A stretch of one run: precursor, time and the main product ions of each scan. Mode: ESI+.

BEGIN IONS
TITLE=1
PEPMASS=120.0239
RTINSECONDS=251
103.055 999
120.024 926
97.008 895
74.061 543
56.050 407
END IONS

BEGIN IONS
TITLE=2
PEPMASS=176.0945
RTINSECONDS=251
125.003 999
97.008 490
106.992 444
158.003 280
55.935 156
78.998 121
128.951 109
159.068 95
146.961 73
143.073 71
102.055 50
135.945 40
130.065 39
153.956 35
END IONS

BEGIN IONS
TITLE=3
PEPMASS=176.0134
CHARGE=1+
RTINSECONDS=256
125.003 999
106.992 515
97.008 477
158.003 286
176.013 116
78.998 109
55.935 87
128.951 54
146.961 42
102.056 35
130.008 32
148.019 31
END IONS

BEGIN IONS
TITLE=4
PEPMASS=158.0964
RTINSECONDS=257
125.003 999
97.008 678
158.096 562
106.992 462
55.935 152
78.998 126
53.039 42
128.951 42
95.050 36
141.018 30
END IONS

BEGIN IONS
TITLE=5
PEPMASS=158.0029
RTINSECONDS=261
125.003 999
97.008 648
106.992 445
78.998 136
55.935 96
53.039 49
128.951 31
END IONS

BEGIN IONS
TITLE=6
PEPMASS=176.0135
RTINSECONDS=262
125.003 999
106.992 497
97.008 436
158.003 242
176.013 121
78.998 73
55.935 70
148.017 41
102.055 39
128.951 34
130.008 31
END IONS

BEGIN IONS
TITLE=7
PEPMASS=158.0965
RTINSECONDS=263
125.003 999
158.096 679
97.008 656
106.992 477
78.998 136
55.935 122
98.060 91
140.070 47
53.039 42
95.050 40
141.018 34
70.066 33
END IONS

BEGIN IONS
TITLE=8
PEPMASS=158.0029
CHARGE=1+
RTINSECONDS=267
125.003 999
97.008 659
106.992 446
78.998 140
55.935 77
70.066 70
148.018 33
53.039 33
END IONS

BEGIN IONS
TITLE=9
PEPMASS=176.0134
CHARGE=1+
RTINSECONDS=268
125.003 999
106.992 456
97.008 455
158.003 262
176.014 115
78.998 101
148.019 52
55.935 52
102.055 48
130.008 48
130.065 41
128.951 40
END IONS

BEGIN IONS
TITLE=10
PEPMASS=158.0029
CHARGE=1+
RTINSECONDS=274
125.003 999
97.008 634
106.992 473
78.998 121
55.935 78
148.018 43
141.018 31
END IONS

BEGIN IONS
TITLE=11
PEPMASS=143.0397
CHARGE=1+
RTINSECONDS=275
120.024 999
97.008 202
69.034 166
135.832 157
71.065 118
END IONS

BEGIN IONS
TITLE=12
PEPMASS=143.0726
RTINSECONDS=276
143.073 999
120.024 394
97.008 161
117.070 154
END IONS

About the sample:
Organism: Mus musculus
Mass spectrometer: Q Exactive
Preparation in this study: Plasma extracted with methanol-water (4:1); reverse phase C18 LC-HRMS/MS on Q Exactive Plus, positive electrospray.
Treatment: prebiotic
Health: healthy
Extract: methanol-water (4:1)
Material: blood plasma
Method: C18 positive, Q Exactive Plus
Strain: C57Bl/6j
Project: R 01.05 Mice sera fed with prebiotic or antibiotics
